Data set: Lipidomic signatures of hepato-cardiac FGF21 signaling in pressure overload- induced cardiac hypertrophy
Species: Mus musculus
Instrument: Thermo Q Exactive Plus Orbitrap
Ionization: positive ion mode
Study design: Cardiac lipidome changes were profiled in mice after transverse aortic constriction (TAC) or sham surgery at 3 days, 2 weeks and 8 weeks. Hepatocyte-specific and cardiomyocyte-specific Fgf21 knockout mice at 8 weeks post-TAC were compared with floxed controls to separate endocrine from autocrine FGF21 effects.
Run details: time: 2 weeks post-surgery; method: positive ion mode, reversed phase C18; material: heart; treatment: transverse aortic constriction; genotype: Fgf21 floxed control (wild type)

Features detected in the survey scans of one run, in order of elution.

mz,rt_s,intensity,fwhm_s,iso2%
1303.7887,323,1.3e5,8,-
452.3936,323,8.3e4,52,-
198.1484,323,8.3e4,9,-
868.5216,324,5.5e5,19,17
914.5166,324,1.1e5,5,-
381.3505,324,9.6e4,5,-
1304.2886,324,8.2e4,7,-
921.5429,324,8.0e4,8,-
540.4464,324,7.1e4,48,-
874.6063,325,3.5e5,19,25
888.5992,325,3.3e5,18,-
752.5188,325,3.0e5,8,-
826.5375,326,3.2e5,8,-
937.5268,326,1.7e5,9,-
788.5899,326,1.5e5,6,-
195.1222,326,1.3e5,5,-
179.1063,326,8.4e4,49,-
171.1852,327,1.3e6,62,-
838.5343,327,5.5e5,7,21
862.6038,327,1.8e5,9,-
920.5380,327,1.7e5,11,-
878.5733,328,8.3e5,7,-
1034.7960,328,8.1e5,7,21
345.6031,328,4.2e5,6,-
861.5458,328,3.7e5,7,13
963.6794,328,1.5e5,10,-
791.5782,328,1.3e5,11,-
616.4626,328,1.1e5,54,-
172.1522,328,7.3e4,51,-
601.5183,329,1.6e6,7,8
711.5407,329,4.8e5,8,-
883.5297,329,2.4e5,6,-
637.5183,329,8.8e4,6,-
838.6028,329,8.5e4,7,-
938.5322,329,8.4e4,8,-
714.5425,329,8.3e4,17,-
920.6190,329,7.6e4,4,-
625.5866,329,7.5e4,5,-
225.2087,329,7.1e4,9,-
195.1223,330,1.5e5,7,-
